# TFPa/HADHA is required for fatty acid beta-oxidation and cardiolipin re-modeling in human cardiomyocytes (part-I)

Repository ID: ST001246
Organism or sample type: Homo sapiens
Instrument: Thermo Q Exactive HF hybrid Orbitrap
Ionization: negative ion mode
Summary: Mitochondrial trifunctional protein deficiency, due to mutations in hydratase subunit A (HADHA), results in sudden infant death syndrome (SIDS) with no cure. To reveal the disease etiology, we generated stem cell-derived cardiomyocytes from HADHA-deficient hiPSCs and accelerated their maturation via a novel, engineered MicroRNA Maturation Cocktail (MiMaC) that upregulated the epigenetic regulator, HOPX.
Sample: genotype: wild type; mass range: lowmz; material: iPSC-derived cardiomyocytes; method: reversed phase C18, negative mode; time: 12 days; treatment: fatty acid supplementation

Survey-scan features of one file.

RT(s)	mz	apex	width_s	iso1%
496	129.055	1.0e5	7	-
496	151.039	1.0e5	4	-
497	135.894	1.8e5	4	-
497	157.086	1.1e5	2	-
497	132.899	1.1e5	5	-
497	136.891	4.8e5	5	-
497	165.040	1.8e5	3	-
497	150.001	1.2e5	3	-
497	169.833	1.2e5	3	-
497	146.035	1.0e5	7	-
498	313.078	1.9e5	4	-
498	263.950	1.8e5	8	-
498	697.600	1.6e5	4	-
498	226.090	1.4e5	13	-
498	239.059	3.2e5	4	-
498	273.979	1.1e5	11	-
499	736.488	7.9e5	5	97
499	139.006	5.9e5	2	-
499	171.102	1.4e5	11	-
499	105.045	1.1e5	7	-
500	737.491	3.3e5	5	-
501	481.331	1.9e5	16	-
501	795.597	1.7e5	5	-
501	737.992	1.1e5	5	-
501	101.932	8.4e5	4	-
501	208.353	1.4e5	7	-
501	110.035	1.0e5	7	-
502	122.035	1.9e5	11	-
502	143.990	1.4e5	14	-
502	129.975	1.2e5	6	-
502	108.019	1.1e5	3	-
502	169.051	1.1e5	3	-
503	262.976	1.4e5	11	-
503	112.984	8.3e5	12	-
503	212.048	1.2e5	4	-
504	344.979	1.2e5	4	-
504	137.035	1.1e5	2	-
504	119.946	3.9e5	12	-
504	102.956	1.3e5	9	-
504	111.019	1.2e5	11	-
